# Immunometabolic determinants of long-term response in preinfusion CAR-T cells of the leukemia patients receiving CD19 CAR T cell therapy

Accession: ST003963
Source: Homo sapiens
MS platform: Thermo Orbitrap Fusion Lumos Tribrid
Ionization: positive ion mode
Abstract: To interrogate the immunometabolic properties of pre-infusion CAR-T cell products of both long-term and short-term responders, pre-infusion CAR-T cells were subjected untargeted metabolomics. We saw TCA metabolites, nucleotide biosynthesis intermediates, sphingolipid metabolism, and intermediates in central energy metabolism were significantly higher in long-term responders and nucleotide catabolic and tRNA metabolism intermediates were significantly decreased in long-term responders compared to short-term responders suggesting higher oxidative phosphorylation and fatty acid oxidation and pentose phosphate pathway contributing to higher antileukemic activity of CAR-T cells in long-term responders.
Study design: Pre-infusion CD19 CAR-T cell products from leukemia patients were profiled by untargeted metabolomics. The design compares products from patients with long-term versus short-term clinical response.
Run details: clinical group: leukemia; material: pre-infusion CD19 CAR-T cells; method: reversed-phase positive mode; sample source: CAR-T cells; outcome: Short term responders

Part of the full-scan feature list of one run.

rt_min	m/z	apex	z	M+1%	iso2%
2.10	141.0151	1.3e6	-	-	-
2.10	417.0696	1.0e6	1	17	-
2.10	402.0331	8.6e5	1	16	-
2.10	160.0319	7.1e5	-	-	-
2.10	124.0393	6.7e5	-	-	-
2.10	125.0363	6.3e5	-	-	-
2.10	437.0282	5.4e5	-	-	-
2.10	114.0264	3.2e5	-	-	-
2.10	216.0329	2.8e5	-	-	-
2.10	265.0342	2.6e5	-	-	-
2.10	314.0589	2.3e5	-	-	-
2.10	140.0705	1.7e5	-	-	-
2.10	545.0075	1.7e5	-	-	-
2.10	371.0656	1.6e5	-	-	-
2.11	137.1324	1.2e6	-	-	-
2.11	218.0351	6.3e5	-	-	-
2.11	140.0088	6.1e5	1	14	-
2.11	296.9841	4.2e5	-	-	-
2.11	627.1105	3.9e5	-	-	-
2.11	142.0214	2.8e5	-	-	-
2.11	129.0182	2.7e5	-	-	-
2.11	112.0139	2.5e5	-	-	-
2.11	424.0151	2.4e5	-	-	-
2.11	437.0754	2.2e5	-	-	-
2.11	415.0804	2.0e5	-	-	-
2.11	444.0286	1.7e5	1	45	-
2.12	235.0154	3.7e5	-	-	-
2.12	292.0054	3.3e5	-	-	-
2.12	223.9916	2.5e5	-	-	-
2.12	445.0170	1.6e5	-	-	-
2.12	268.9888	1.6e5	-	-	-
2.13	215.0162	5.5e5	-	-	-
2.13	210.0608	2.7e5	-	-	-
2.14	207.0316	2.4e5	-	-	-
2.14	286.9556	1.6e5	-	-	-
2.15	123.1168	3.7e5	-	-	-
2.17	135.9453	9.2e5	-	-	-
2.18	118.9426	9.0e5	-	-	-
2.18	113.9636	7.0e5	-	-	-
2.18	116.9661	6.5e5	-	-	-
